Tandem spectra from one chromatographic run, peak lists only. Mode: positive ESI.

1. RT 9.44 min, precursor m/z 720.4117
355.2842;7 466.5469;8 657.3584;7 685.4655;8 686.4477;100 686.9503;89 687.4584;37 716.9315;14 717.0928;8 717.4581;12

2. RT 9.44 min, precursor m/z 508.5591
166.0517;55 242.2899;65 256.2947;68 288.9250;91 306.8860;81 336.2520;53 438.2214;100 465.3053;71 466.2976;66 505.5165;60

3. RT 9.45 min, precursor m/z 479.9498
167.0535;64 227.1012;60 228.2711;100 235.1313;71 238.9464;75 334.2186;60 392.9412;59 477.2973;60 477.4192;73 478.3241;62

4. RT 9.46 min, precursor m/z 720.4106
158.9654;8 282.9441;5 537.2378;5 665.7801;5 686.4496;100 686.9503;51 687.4509;25 687.9510;13 688.4597;5 718.3926;5

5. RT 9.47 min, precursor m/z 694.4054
424.8909;12 554.9158;10 627.0429;9 664.4341;100 664.9348;39 664.9998;10 665.4504;18 665.9342;15 672.9170;9 692.4537;13

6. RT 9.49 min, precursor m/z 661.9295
133.0844;54 144.0795;46 177.1111;100 320.8641;69 342.6950;47 377.2071;48 653.4313;90 653.9556;80 658.3727;51 659.9888;61

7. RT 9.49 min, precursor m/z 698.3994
226.9505;10 288.9211;11 362.9202;9 560.8822;9 566.8788;10 664.4351;67 664.9371;100 665.4388;40 665.9340;14 695.4775;11

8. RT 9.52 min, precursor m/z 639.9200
133.0887;92 221.1337;82 289.1591;86 331.2060;82 345.0246;91 429.3018;83 462.2587;85 591.7712;88 610.2193;89 637.4632;100

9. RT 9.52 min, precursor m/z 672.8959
135.0863;11 179.1447;9 182.8882;9 228.1256;10 311.2367;9 432.8433;9 642.4282;100 642.9243;73 643.4262;21 669.9503;9

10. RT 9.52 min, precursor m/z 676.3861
469.9286;5 535.2642;6 642.4233;100 642.9249;36 642.9941;5 643.4235;26 643.9288;18 649.8104;5 672.4171;6 672.9112;9

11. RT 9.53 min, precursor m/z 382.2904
171.1196;70 183.1655;66 242.8763;88 311.1902;62 317.7302;79 324.3954;66 339.2924;100 379.3166;73

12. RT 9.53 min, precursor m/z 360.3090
95.0911;23 105.0679;100 109.0999;22 122.0969;45 188.2373;21 239.9817;33 256.2567;22 263.1561;23 358.2548;23 358.3867;25

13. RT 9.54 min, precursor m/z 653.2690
451.2140;91 466.2332;61 508.2861;76 535.2693;79 553.2781;65 561.2433;85 580.2611;81 620.4124;67 620.8978;61 621.4120;100

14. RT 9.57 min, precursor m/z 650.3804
535.2706;29 549.2847;75 552.2729;80 566.2872;60 579.2581;35 593.2748;31 620.4070;90 620.9058;62 635.2880;100 636.2811;36

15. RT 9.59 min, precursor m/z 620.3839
133.0827;8 177.1137;10 188.1057;11 254.1486;8 320.1783;9 609.4216;23 609.9181;26 610.4219;10 617.9312;100 618.4326;76

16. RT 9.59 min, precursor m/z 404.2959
133.1022;93 158.1034;89 177.1222;77 181.1316;86 187.1161;82 191.1782;100 202.1322;79 230.1644;95 334.8189;87 363.1678;77

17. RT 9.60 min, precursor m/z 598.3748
188.1030;75 199.1232;56 362.9214;40 565.8894;36 570.1111;37 587.3837;40 594.7897;40 595.3794;100 595.9172;85 596.4079;96

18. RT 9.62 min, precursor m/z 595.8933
144.0718;36 177.1134;64 254.1374;34 358.7659;58 471.3559;33 585.4384;35 587.4011;37 587.9128;100 588.4250;54 588.9192;46

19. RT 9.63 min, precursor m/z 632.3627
226.9497;17 362.9222;9 430.9156;9 498.8933;8 598.3940;100 598.8389;7 598.8951;89 599.3967;38 599.9045;9 628.9069;11

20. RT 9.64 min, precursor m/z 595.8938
175.0981;13 221.1301;17 343.1890;13 358.7802;14 587.4053;100 587.9086;65 588.4009;31 588.9128;20 593.4384;23 593.9321;21

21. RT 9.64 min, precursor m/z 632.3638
226.9488;8 430.9149;15 549.2814;8 559.2756;11 598.3954;100 598.8964;95 599.3969;32 599.8961;13 600.3974;10 606.8879;11

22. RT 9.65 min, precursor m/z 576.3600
149.0597;38 177.1126;43 177.1705;37 205.1430;38 243.1476;49 447.3008;33 565.9042;47 573.9126;37 574.4073;100 574.6257;39

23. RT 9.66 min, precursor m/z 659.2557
510.2287;36 521.3361;44 587.2658;38 599.2602;100 600.2653;69 609.2393;37 627.2632;66 642.2755;38 657.3681;45 657.3885;38

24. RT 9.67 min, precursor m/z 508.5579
166.9402;67 226.9440;85 242.2960;100 248.1303;80 256.2977;67 306.8997;76 350.1518;86 422.9898;74 440.2650;76 506.1831;76

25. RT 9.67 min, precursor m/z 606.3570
128.9514;9 233.1850;10 312.8347;9 532.2339;10 536.7910;10 573.8289;9 576.3759;100 576.8787;34 577.3934;9 602.9286;9

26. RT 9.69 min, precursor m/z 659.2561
537.2244;48 538.2233;54 585.2405;58 599.2623;100 600.2506;64 601.2596;37 609.2424;39 627.2505;88 628.2552;46 641.2730;58

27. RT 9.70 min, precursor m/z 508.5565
226.9475;85 242.2834;98 256.2976;87 278.0840;87 313.1409;78 409.2308;82 441.2551;93 449.3273;100 474.4423;80 506.5680;84

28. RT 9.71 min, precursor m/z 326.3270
102.0877;18 158.0286;18 160.1322;24 186.2272;22 209.0269;19 211.1414;22 256.2619;100 283.2595;18 288.7696;19 307.1652;22

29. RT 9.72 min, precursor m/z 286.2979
61.0023;58 96.0873;73 97.0966;62 171.0022;66 220.9323;62 229.2148;61 233.1823;62 239.1712;72 268.2897;100 269.3162;62

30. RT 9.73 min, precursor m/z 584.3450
228.1734;9 303.2273;9 322.7267;9 525.2843;8 534.2547;8 554.3688;100 554.8751;74 555.3748;8 576.2733;8 581.3759;10

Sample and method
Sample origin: Cyanobacteria
Acquired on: maXis
Preparation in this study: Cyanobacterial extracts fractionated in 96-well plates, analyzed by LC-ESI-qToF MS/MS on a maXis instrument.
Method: LC-ESI-qToF MS/MS, maXis
Data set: Cyanobacteria
MassIVE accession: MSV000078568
